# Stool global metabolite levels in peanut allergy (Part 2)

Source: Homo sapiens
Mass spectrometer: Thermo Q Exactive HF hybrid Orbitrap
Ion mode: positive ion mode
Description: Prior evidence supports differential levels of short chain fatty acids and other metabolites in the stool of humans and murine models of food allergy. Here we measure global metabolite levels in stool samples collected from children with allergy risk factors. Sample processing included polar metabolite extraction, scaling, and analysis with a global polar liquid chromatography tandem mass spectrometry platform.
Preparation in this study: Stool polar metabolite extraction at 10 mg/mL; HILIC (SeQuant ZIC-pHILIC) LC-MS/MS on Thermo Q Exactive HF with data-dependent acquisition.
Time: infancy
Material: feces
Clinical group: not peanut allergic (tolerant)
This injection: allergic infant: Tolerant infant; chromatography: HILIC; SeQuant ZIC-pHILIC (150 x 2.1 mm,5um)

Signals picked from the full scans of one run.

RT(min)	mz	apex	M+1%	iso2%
3.15	369.2653	1.2e5	-	-
3.15	266.1399	1.0e5	-	-
3.15	432.3173	1.0e5	-	-
3.15	201.1491	1.0e5	-	-
3.15	163.1121	9.9e4	-	-
3.15	197.1539	9.9e4	-	-
3.15	167.0862	8.9e4	-	-
3.15	424.3402	8.8e4	-	-
3.17	209.1541	5.2e5	-	-
3.17	187.1269	3.6e5	-	-
3.17	589.3063	2.0e5	-	-
3.17	267.1604	1.8e5	-	-
3.17	285.1690	1.5e5	-	-
3.17	274.2011	1.3e5	-	-
3.17	202.1232	1.2e5	-	-
3.17	149.1331	1.1e5	-	-
3.17	234.1347	1.1e5	-	-
3.17	420.2272	1.1e5	-	-
3.17	242.1753	1.0e5	-	-
3.17	347.2640	1.0e5	-	-
3.17	211.1699	9.8e4	-	-
3.17	207.1595	8.2e4	-	-
3.20	319.1644	3.5e5	21	-
3.20	173.1177	2.1e5	-	-
3.20	267.1583	1.7e5	-	-
3.20	211.0970	1.5e5	-	-
3.20	608.3867	1.1e5	-	-
3.20	220.0464	1.1e5	-	-
3.20	249.1130	1.0e5	-	-
3.23	195.1384	5.1e5	-	-
3.23	203.1284	3.6e5	-	-
3.23	279.2326	2.9e5	-	-
3.23	155.1070	2.2e5	-	-
3.23	220.1548	1.9e5	-	-
3.23	181.1227	1.6e5	-	-
3.23	206.0848	1.1e5	-	-
3.23	178.0359	1.0e5	-	-
3.23	274.2025	9.9e4	-	-
3.23	249.1111	9.8e4	-	-
3.23	420.2309	9.7e4	-	-
